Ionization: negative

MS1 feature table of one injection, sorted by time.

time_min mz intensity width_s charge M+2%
10.61 297.796 9.1e0 10 - -
10.63 298.792 2.0e1 7 - -
10.63 158.934 1.3e1 20 - -
10.63 128.923 7.9e0 13 - -
10.63 511.688 7.1e0 7 - -
10.64 144.895 2.8e1 11 - -
10.64 142.890 2.2e1 40 - -
10.64 167.967 9.1e0 8 - -
10.66 320.746 2.6e1 28 - -
10.66 262.811 2.3e1 7 - -
10.66 217.821 1.5e1 10 - -
10.66 475.803 1.1e1 7 - -
10.66 644.591 8.1e0 7 - -
10.68 418.958 1.5e1 11 - -
10.68 101.930 8.1e0 9 - -
10.70 302.778 3.1e1 32 - -
10.70 218.822 2.2e1 11 - -
10.70 174.893 1.7e1 10 - -
10.70 242.893 1.1e1 6 - -
10.70 192.919 8.1e0 10 - -
10.71 418.780 2.5e1 8 - -
10.71 316.760 1.7e1 8 - -
10.71 118.919 1.1e1 10 - -
10.71 503.723 8.1e0 10 - -
10.73 270.855 3.3e1 16 1 -
10.73 102.964 1.7e1 22 - -
10.75 429.788 2.9e1 47 - -
10.75 250.857 1.3e1 9 - -
10.75 250.934 1.0e1 7 - -
10.76 202.890 4.1e1 14 - -
10.76 300.781 2.5e1 21 - -
10.76 187.879 2.2e1 17 - -
10.76 145.896 1.9e1 7 - -
10.76 420.778 1.6e1 10 - -
10.76 112.982 1.2e1 31 - -
10.76 323.750 1.0e1 10 - -
10.78 202.884 4.2e1 13 - -
10.78 143.894 2.9e1 65 - -
10.78 310.772 1.8e1 13 - -
10.78 165.896 5.1e0 9 - -
